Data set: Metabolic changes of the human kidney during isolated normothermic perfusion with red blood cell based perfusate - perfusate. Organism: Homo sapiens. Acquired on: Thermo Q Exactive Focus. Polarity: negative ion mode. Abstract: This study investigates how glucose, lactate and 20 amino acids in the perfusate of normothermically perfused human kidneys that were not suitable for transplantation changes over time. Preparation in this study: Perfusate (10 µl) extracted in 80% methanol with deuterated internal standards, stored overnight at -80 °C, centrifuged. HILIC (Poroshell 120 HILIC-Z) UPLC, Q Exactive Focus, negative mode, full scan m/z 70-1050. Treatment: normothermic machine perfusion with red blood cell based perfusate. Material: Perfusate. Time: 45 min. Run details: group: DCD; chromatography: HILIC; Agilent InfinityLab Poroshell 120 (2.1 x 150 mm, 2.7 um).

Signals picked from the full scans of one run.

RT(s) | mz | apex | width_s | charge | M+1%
763 | 305.875 | 6.5e4 | 5 | - | -
763 | 201.412 | 6.2e4 | 7 | - | -
763 | 190.955 | 5.4e4 | 4 | - | -
764 | 141.975 | 4.3e4 | 4 | - | -
764 | 314.908 | 2.1e5 | 38 | - | -
764 | 228.932 | 2.0e5 | 22 | - | -
764 | 369.084 | 1.5e5 | 28 | - | -
764 | 140.982 | 1.2e5 | 4 | - | -
764 | 232.915 | 5.4e4 | 24 | - | -
764 | 567.029 | 4.0e4 | 3 | - | -
764 | 324.884 | 2.5e5 | 24 | - | -
764 | 280.921 | 2.4e5 | 36 | - | -
764 | 182.988 | 1.9e5 | 29 | - | -
764 | 506.006 | 1.3e5 | 29 | - | -
764 | 84.991 | 1.2e5 | 16 | - | -
764 | 197.014 | 7.8e4 | 4 | - | -
764 | 205.160 | 6.9e4 | 6 | - | -
764 | 137.036 | 6.7e4 | 11 | - | -
764 | 134.865 | 6.6e4 | 17 | - | -
764 | 271.946 | 3.8e4 | 4 | - | -
765 | 310.935 | 1.4e5 | 16 | - | -
765 | 386.885 | 8.6e4 | 19 | - | -
765 | 624.836 | 4.1e4 | 2 | - | -
765 | 659.986 | 3.5e4 | 3 | - | -
765 | 311.168 | 4.3e4 | 4 | - | -
765 | 227.101 | 3.7e4 | 1 | - | -
765 | 111.947 | 3.6e4 | 29 | - | -
765 | 298.388 | 3.5e4 | 4 | - | -
765 | 115.007 | 2.6e5 | 5 | - | -
765 | 82.003 | 1.4e5 | 8 | - | -
765 | 165.040 | 8.2e4 | 21 | - | -
765 | 177.983 | 7.3e4 | 18 | - | -
765 | 534.835 | 4.3e4 | 2 | - | -
765 | 265.148 | 4.1e4 | 2 | - | -
766 | 198.966 | 1.5e5 | 22 | - | -
766 | 206.950 | 4.5e4 | 13 | - | -
766 | 254.961 | 3.4e4 | 2 | - | -
766 | 358.107 | 3.2e4 | 3 | - | -
766 | 485.026 | 6.1e4 | 21 | - | -
766 | 135.045 | 5.3e4 | 9 | - | -
766 | 274.887 | 5.3e4 | 10 | - | -
766 | 486.021 | 3.5e4 | 9 | - | -
767 | 272.922 | 6.0e4 | 10 | - | -
767 | 152.035 | 4.1e4 | 3 | - | -
767 | 589.988 | 3.4e4 | 3 | - | -
767 | 370.077 | 8.8e4 | 29 | - | -
767 | 293.926 | 3.6e4 | 17 | - | -
767 | 136.991 | 3.3e4 | 4 | - | -
768 | 177.987 | 3.5e4 | 4 | - | -
768 | 143.071 | 4.5e4 | 4 | - | -
768 | 293.176 | 4.0e4 | 4 | - | -
768 | 190.955 | 6.2e4 | 3 | - | -
768 | 430.849 | 6.1e4 | 13 | - | -
769 | 174.896 | 2.5e5 | 3 | - | -
769 | 129.019 | 1.2e5 | 6 | - | -
769 | 340.990 | 3.3e4 | 2 | - | -
769 | 343.821 | 5.6e4 | 2 | - | -
769 | 98.967 | 5.3e4 | 32 | - | -
769 | 364.903 | 5.3e4 | 8 | - | -
769 | 310.055 | 4.0e4 | 3 | - | -
769 | 681.968 | 3.6e4 | 10 | - | -
769 | 376.874 | 3.3e4 | 3 | - | -
769 | 287.077 | 1.2e5 | 2 | - | -
769 | 140.982 | 6.9e4 | 7 | - | -
769 | 119.070 | 5.2e4 | 8 | - | -
769 | 145.051 | 3.9e4 | 13 | - | -
769 | 414.087 | 3.2e4 | 2 | - | -
770 | 134.973 | 1.4e5 | 30 | - | -
770 | 132.868 | 1.1e5 | 27 | - | -
770 | 188.939 | 2.2e5 | 23 | - | -
770 | 196.863 | 5.9e4 | 2 | - | -
770 | 113.024 | 4.3e4 | 4 | - | -
770 | 318.876 | 3.4e4 | 2 | - | -
770 | 222.935 | 3.2e4 | 2 | - | -
770 | 227.101 | 5.3e4 | 4 | - | -
770 | 156.893 | 4.4e4 | 4 | - | -
770 | 142.245 | 3.8e4 | 3 | - | -
771 | 117.019 | 9.0e4 | 80 | - | -
771 | 141.052 | 7.9e4 | 6 | - | -
771 | 138.999 | 3.9e4 | 3 | - | -
771 | 159.939 | 3.8e4 | 4 | - | -
771 | 294.906 | 3.3e4 | 4 | - | -
771 | 115.007 | 2.7e5 | 2 | - | -
771 | 174.899 | 6.8e4 | 6 | - | -
772 | 254.961 | 5.4e4 | 5 | - | -
772 | 174.908 | 4.4e4 | 6 | - | -
772 | 188.059 | 4.1e4 | 5 | - | -
772 | 147.049 | 4.3e4 | 12 | - | -
772 | 164.011 | 3.3e4 | 4 | - | -
772 | 293.176 | 4.4e4 | 7 | - | -
772 | 116.035 | 4.2e4 | 15 | - | -
772 | 122.967 | 3.7e4 | 4 | - | -
772 | 315.254 | 3.6e4 | 6 | - | -
772 | 343.821 | 3.2e4 | 5 | - | -
773 | 157.994 | 7.3e4 | 4 | - | -
773 | 392.042 | 6.3e4 | 25 | - | -
773 | 178.963 | 5.3e4 | 13 | - | -
773 | 166.957 | 4.4e4 | 5 | - | -
773 | 156.893 | 4.3e4 | 8 | - | -
773 | 185.155 | 4.0e4 | 2 | - | -
773 | 304.079 | 3.4e4 | 7 | - | -
773 | 143.071 | 6.0e4 | 5 | - | -
773 | 103.004 | 9.3e4 | 10 | - | -
773 | 149.109 | 3.8e4 | 17 | - | -
773 | 88.012 | 3.2e4 | 7 | - | -
774 | 229.119 | 8.9e4 | 10 | - | -
774 | 145.077 | 3.5e4 | 10 | - | -
774 | 265.148 | 3.3e4 | 4 | - | -
774 | 308.060 | 1.5e5 | 23 | - | -
774 | 466.014 | 1.2e5 | 22 | - | -
774 | 364.903 | 3.5e4 | 4 | - | -
775 | 166.022 | 1.9e5 | 23 | - | -
775 | 243.135 | 3.6e4 | 10 | - | -
775 | 157.050 | 1.4e5 | 33 | - | -
775 | 329.030 | 5.7e4 | 7 | - | -
775 | 125.900 | 4.5e4 | 7 | - | -
775 | 115.007 | 2.6e5 | 5 | - | -
775 | 162.041 | 1.0e5 | 7 | - | -
775 | 132.030 | 5.2e4 | 5 | - | -
776 | 161.045 | 2.4e5 | 17 | - | -
776 | 191.056 | 7.5e4 | 11 | - | -
776 | 659.986 | 5.0e4 | 13 | - | -
776 | 140.971 | 2.0e5 | 3 | - | -
776 | 235.953 | 6.4e4 | 5 | - | -
776 | 187.072 | 4.1e4 | 9 | - | -
776 | 201.123 | 3.9e4 | 8 | - | -
776 | 143.035 | 3.9e4 | 21 | - | -
776 | 239.016 | 1.3e5 | 5 | - | -
776 | 76.979 | 4.9e4 | 5 | - | -
777 | 171.066 | 3.3e4 | 3 | - | -
777 | 278.986 | 3.3e4 | 3 | - | -
777 | 247.990 | 2.0e5 | 5 | - | -
777 | 291.895 | 1.1e5 | 93 | - | -
777 | 123.022 | 9.2e4 | 13 | - | -
777 | 165.951 | 6.8e4 | 15 | - | -
777 | 205.071 | 5.4e4 | 9 | - | -
777 | 125.900 | 3.9e4 | 2 | - | -
777 | 166.957 | 3.8e4 | 10 | - | -
777 | 214.911 | 3.5e4 | 22 | - | -
777 | 289.104 | 2.9e5 | 6 | 1 | 13
777 | 370.061 | 1.7e5 | 27 | - | -
777 | 189.077 | 7.6e4 | 16 | - | -
777 | 158.046 | 7.3e4 | 16 | - | -
777 | 115.004 | 6.0e4 | 8 | - | -
777 | 159.030 | 4.0e4 | 7 | - | -
777 | 151.040 | 3.7e4 | 8 | - | -
777 | 253.217 | 3.4e4 | 8 | - | -
778 | 133.014 | 2.0e5 | 12 | - | -
778 | 141.065 | 4.9e4 | 3 | - | -
778 | 159.077 | 3.4e4 | 7 | - | -
778 | 163.024 | 1.1e5 | 10 | - | -
778 | 115.007 | 2.8e5 | 6 | - | -
778 | 158.970 | 5.1e4 | 25 | - | -
779 | 315.041 | 2.5e5 | 8 | 1 | 13
779 | 177.040 | 1.7e5 | 16 | - | -
779 | 190.035 | 7.4e4 | 9 | - | -
779 | 265.147 | 3.6e4 | 4 | - | -
779 | 128.951 | 3.3e4 | 19 | - | -
779 | 348.104 | 1.0e5 | 34 | - | -
779 | 131.071 | 7.0e4 | 39 | - | -
779 | 85.029 | 6.4e4 | 96 | - | -
779 | 270.062 | 5.4e4 | 6 | - | -
779 | 161.108 | 3.7e4 | 19 | - | -
779 | 138.936 | 3.5e4 | 20 | - | -
779 | 164.011 | 3.5e4 | 3 | - | -
780 | 205.035 | 1.5e5 | 13 | - | -
780 | 343.994 | 5.3e4 | 10 | - | -
780 | 122.033 | 5.0e4 | 7 | - | -
780 | 209.030 | 4.0e4 | 11 | - | -
780 | 125.900 | 3.9e4 | 4 | - | -
780 | 175.018 | 2.9e5 | 1 | - | -
780 | 147.066 | 5.5e4 | 24 | - | -
780 | 311.168 | 3.2e4 | 21 | - | -
781 | 123.021 | 9.8e4 | 3 | - | -
781 | 174.907 | 5.7e4 | 11 | - | -
781 | 149.009 | 7.0e4 | 11 | - | -
781 | 256.906 | 3.3e4 | 14 | - | -
781 | 548.866 | 2.3e5 | 53 | - | -
781 | 141.062 | 1.7e5 | 4 | - | -
781 | 140.973 | 1.4e5 | 3 | - | -
782 | 193.024 | 9.0e4 | 16 | - | -
782 | 175.006 | 6.1e4 | 8 | - | -
782 | 221.104 | 4.2e4 | 23 | - | -
782 | 293.088 | 3.2e4 | 7 | - | -
782 | 202.036 | 4.9e4 | 16 | - | -
782 | 344.319 | 4.5e4 | 14 | - | -
782 | 125.900 | 4.3e4 | 4 | - | -
782 | 192.911 | 3.5e4 | 10 | - | -
782 | 201.123 | 3.4e4 | 2 | - | -
783 | 80.975 | 2.8e5 | 50 | - | -
783 | 174.893 | 2.5e5 | 1 | - | -
783 | 123.989 | 4.3e4 | 27 | - | -
783 | 140.971 | 1.3e5 | 1 | - | -
783 | 172.901 | 7.9e4 | 104 | - | -
783 | 140.987 | 6.9e4 | 18 | - | -
784 | 115.007 | 2.5e5 | 1 | - | -
784 | 140.972 | 1.4e5 | 1 | - | -
784 | 94.990 | 7.7e4 | 361 | - | -
784 | 156.893 | 4.3e4 | 28 | - | -
784 | 207.014 | 4.2e4 | 32 | - | -
785 | 174.895 | 2.9e5 | 7 | - | -
785 | 201.413 | 5.1e4 | 13 | - | -
785 | 111.009 | 1.1e5 | 24 | - | -
785 | 167.057 | 1.0e5 | 19 | - | -
785 | 174.900 | 8.9e4 | 6 | - | -
785 | 308.900 | 3.5e4 | 14 | - | -
785 | 173.282 | 3.3e4 | 5 | - | -
786 | 175.018 | 2.9e5 | 10 | - | -
786 | 388.876 | 6.4e4 | 30 | - | -
786 | 287.397 | 6.2e4 | 10 | - | -
786 | 315.254 | 4.0e4 | 10 | - | -
786 | 115.007 | 2.6e5 | 2 | - | -
786 | 746.809 | 3.4e4 | 18 | - | -
787 | 129.019 | 2.9e5 | 94 | - | -
787 | 175.017 | 2.5e5 | 4 | - | -
787 | 141.060 | 1.1e5 | 4 | - | -
787 | 178.963 | 3.2e4 | 2 | - | -
787 | 174.012 | 6.6e4 | 346 | - | -
787 | 125.900 | 4.3e4 | 4 | - | -
788 | 141.063 | 5.5e4 | 4 | - | -
789 | 115.007 | 2.6e5 | 9 | - | -
789 | 172.088 | 3.3e4 | 10 | - | -
789 | 768.790 | 3.2e4 | 6 | - | -
790 | 78.959 | 2.9e5 | 8 | - | -
790 | 88.988 | 2.4e5 | 35 | - | -
790 | 167.057 | 9.3e4 | 7 | - | -
790 | 141.060 | 7.9e4 | 5 | - | -
791 | 174.892 | 6.4e4 | 2 | - | -
791 | 174.896 | 2.8e5 | 9 | - | -
791 | 173.283 | 3.6e4 | 4 | - | -
791 | 176.655 | 3.4e4 | 4 | - | -
792 | 125.900 | 5.9e4 | 5 | - | -
792 | 162.960 | 3.8e4 | 4 | - | -
792 | 96.986 | 3.4e4 | 5 | - | -
792 | 467.047 | 6.1e4 | 29 | - | -
792 | 76.979 | 3.7e4 | 8 | - | -
792 | 175.016 | 1.6e5 | 2 | - | -
793 | 140.973 | 7.6e4 | 5 | - | -
793 | 175.005 | 5.9e4 | 8 | - | -
794 | 78.959 | 2.6e5 | 9 | - | -
794 | 156.895 | 4.3e4 | 5 | - | -
794 | 187.098 | 3.2e4 | 18 | - | -
795 | 174.894 | 2.8e5 | 9 | - | -
795 | 307.876 | 3.3e4 | 3 | - | -
796 | 125.900 | 3.5e4 | 5 | - | -
796 | 76.979 | 3.3e4 | 4 | - | -
796 | 146.025 | 3.2e4 | 7 | - | -
796 | 140.972 | 7.3e4 | 7 | - | -
796 | 176.656 | 3.5e4 | 5 | - | -
796 | 173.281 | 3.2e4 | 5 | - | -
797 | 119.071 | 3.9e4 | 3 | - | -
797 | 200.953 | 1.0e5 | 350 | - | -
797 | 287.397 | 5.0e4 | 22 | - | -
798 | 175.019 | 2.9e5 | 3 | - | -
798 | 193.911 | 5.4e4 | 10 | - | -
798 | 119.069 | 5.3e4 | 4 | - | -
798 | 118.999 | 4.4e4 | 2 | - | -
799 | 123.022 | 9.8e4 | 31 | - | -
799 | 175.005 | 4.8e4 | 4 | - | -
800 | 119.000 | 5.0e4 | 3 | - | -
800 | 154.966 | 3.3e4 | 39 | - | -
801 | 125.900 | 3.9e4 | 4 | - | -
801 | 182.997 | 3.2e4 | 3 | - | -
801 | 351.924 | 2.0e5 | 135 | - | -
801 | 140.986 | 5.2e4 | 3 | - | -
802 | 119.000 | 4.9e4 | 6 | - | -
802 | 174.894 | 2.7e5 | 6 | - | -
802 | 141.063 | 3.7e4 | 3 | - | -
803 | 96.977 | 6.0e4 | 13 | - | -
803 | 224.096 | 6.7e4 | 384 | - | -
803 | 175.006 | 5.0e4 | 9 | - | -
803 | 118.999 | 4.3e4 | 2 | - | -
804 | 76.979 | 3.5e4 | 16 | - | -
804 | 151.026 | 3.3e4 | 1 | - | -
804 | 140.986 | 5.5e4 | 8 | - | -
804 | 174.894 | 2.6e5 | 3 | - | -
806 | 444.032 | 2.5e5 | 329 | - | -
806 | 352.924 | 1.9e5 | 141 | - | -
806 | 348.104 | 1.2e5 | 35 | - | -
806 | 175.017 | 2.6e5 | 2 | - | -
807 | 119.069 | 4.7e4 | 4 | - | -
807 | 125.900 | 4.2e4 | 7 | - | -
808 | 76.970 | 5.2e4 | 9 | - | -
808 | 185.155 | 3.5e4 | 158 | - | -
808 | 464.036 | 1.6e5 | 359 | - | -
808 | 174.899 | 6.3e4 | 5 | - | -
808 | 115.007 | 2.8e5 | 17 | - | -
809 | 332.909 | 1.1e5 | 208 | - | -
809 | 174.895 | 2.6e5 | 16 | - | -
809 | 140.973 | 4.7e4 | 9 | - | -
809 | 80.012 | 4.6e4 | 33 | - | -
809 | 207.139 | 3.4e4 | 6 | - | -
809 | 125.900 | 4.5e4 | 3 | - | -
809 | 724.828 | 3.2e4 | 4 | - | -
811 | 201.026 | 5.6e4 | 154 | - | -
811 | 194.410 | 7.2e4 | 47 | - | -
811 | 526.884 | 2.8e5 | 164 | - | -
811 | 463.045 | 1.2e5 | 188 | - | -
811 | 174.909 | 5.1e4 | 2 | - | -
811 | 98.967 | 4.7e4 | 49 | - | -
814 | 256.947 | 4.1e4 | 56 | - | -
814 | 125.900 | 4.0e4 | 4 | - | -
814 | 175.019 | 2.5e5 | 7 | - | -
814 | 141.063 | 3.8e4 | 6 | - | -
815 | 175.006 | 4.8e4 | 14 | - | -
816 | 125.900 | 3.8e4 | 3 | - | -
817 | 101.061 | 5.7e4 | 4 | - | -
818 | 111.000 | 6.2e4 | 496 | - | -
818 | 174.908 | 4.8e4 | 8 | - | -
818 | 199.957 | 3.3e4 | 8 | - | -
818 | 123.022 | 9.6e4 | 182 | - | -
818 | 76.970 | 5.7e4 | 7 | - | -
819 | 141.062 | 4.0e4 | 16 | - | -
820 | 78.958 | 2.6e5 | 12 | - | -
820 | 638.006 | 7.5e4 | 200 | - | -
820 | 76.979 | 3.4e4 | 2 | - | -
821 | 78.958 | 2.4e5 | 4 | - | -
822 | 174.908 | 4.5e4 | 12 | - | -
823 | 101.061 | 5.2e4 | 11 | - | -
824 | 78.958 | 2.7e5 | 7 | - | -
824 | 80.975 | 1.9e5 | 142 | - | -
826 | 125.900 | 3.9e4 | 11 | - | -
826 | 76.970 | 6.0e4 | 20 | - | -
826 | 88.988 | 2.2e5 | 14 | - | -
827 | 172.088 | 3.3e4 | 35 | - | -
827 | 119.069 | 5.0e4 | 28 | - | -
827 | 141.062 | 3.8e4 | 18 | - | -
828 | 96.977 | 7.6e4 | 29 | - | -
828 | 78.958 | 2.1e5 | 6 | - | -
829 | 103.004 | 5.9e4 | 47 | - | -
830 | 445.034 | 4.3e4 | 27 | - | -
831 | 78.958 | 2.5e5 | 3 | - | -
832 | 125.900 | 4.2e4 | 8 | - | -
832 | 136.991 | 5.0e4 | 52 | - | -
833 | 175.007 | 4.5e4 | 5 | - | -
833 | 156.895 | 3.6e4 | 40 | - | -
834 | 78.958 | 2.4e5 | 5 | - | -
834 | 174.893 | 2.1e5 | 3 | - | -
834 | 118.999 | 4.7e4 | 6 | - | -
835 | 115.007 | 2.6e5 | 33 | - | -
835 | 76.979 | 3.2e4 | 17 | - | -
836 | 182.997 | 3.2e4 | 79 | - | -
837 | 78.958 | 2.1e5 | 6 | - | -
839 | 174.906 | 4.0e4 | 4 | - | -
841 | 78.958 | 2.4e5 | 6 | - | -
841 | 76.970 | 5.6e4 | 4 | - | -
842 | 78.958 | 2.0e5 | 2 | - | -
842 | 96.977 | 7.2e4 | 11 | - | -
842 | 140.972 | 3.5e4 | 10 | - | -
842 | 119.001 | 5.1e4 | 38 | - | -
842 | 84.009 | 5.1e4 | 9 | - | -
843 | 78.958 | 2.3e5 | 4 | - | -
843 | 196.915 | 5.2e4 | 55 | - | -
844 | 199.957 | 3.4e4 | 33 | - | -
845 | 125.900 | 4.3e4 | 3 | - | -
845 | 175.017 | 2.0e5 | 6 | - | -
846 | 78.959 | 1.6e5 | 2 | - | -
847 | 76.970 | 6.0e4 | 8 | - | -
847 | 174.908 | 4.9e4 | 18 | - | -
847 | 118.999 | 4.2e4 | 4 | - | -
848 | 125.900 | 3.7e4 | 3 | - | -
850 | 175.019 | 2.3e5 | 14 | - | -
850 | 141.062 | 3.3e4 | 17 | - | -
850 | 78.958 | 2.2e5 | 8 | - | -
852 | 78.958 | 2.2e5 | 1 | - | -
852 | 119.069 | 5.2e4 | 4 | - | -
853 | 76.970 | 5.7e4 | 3 | - | -
853 | 187.098 | 3.3e4 | 52 | - | -
853 | 92.034 | 2.0e5 | 153 | - | -
853 | 125.900 | 4.4e4 | 5 | - | -
853 | 123.989 | 4.1e4 | 148 | - | -
853 | 175.016 | 1.5e5 | 4 | - | -
854 | 78.958 | 2.3e5 | 2 | - | -
854 | 125.900 | 3.7e4 | 2 | - | -
854 | 140.986 | 7.0e4 | 33 | - | -
855 | 174.893 | 1.9e5 | 4 | - | -
857 | 115.007 | 2.5e5 | 33 | - | -
857 | 78.958 | 2.2e5 | 9 | - | -
858 | 76.979 | 3.5e4 | 12 | - | -
858 | 123.902 | 1.1e5 | 538 | - | -
858 | 125.900 | 4.6e4 | 6 | - | -
859 | 175.019 | 2.2e5 | 3 | - | -
859 | 174.898 | 8.5e4 | 2 | - | -
859 | 119.070 | 5.2e4 | 3 | - | -
859 | 141.062 | 3.2e4 | 10 | - | -
860 | 272.888 | 1.3e5 | 273 | - | -
860 | 174.892 | 1.3e5 | 1 | - | -
861 | 174.895 | 2.2e5 | 12 | - | -
861 | 119.000 | 4.8e4 | 3 | - | -
862 | 78.958 | 2.3e5 | 13 | - | -
862 | 175.019 | 2.1e5 | 3 | - | -
862 | 119.070 | 4.8e4 | 4 | - | -
863 | 174.900 | 5.2e4 | 7 | - | -
865 | 111.009 | 6.2e4 | 6 | - | -
865 | 119.000 | 5.1e4 | 8 | - | -
865 | 175.005 | 4.6e4 | 9 | - | -
865 | 125.900 | 4.5e4 | 7 | - | -
867 | 119.071 | 4.2e4 | 6 | - | -
868 | 76.970 | 5.8e4 | 11 | - | -
868 | 125.900 | 3.7e4 | 4 | - | -
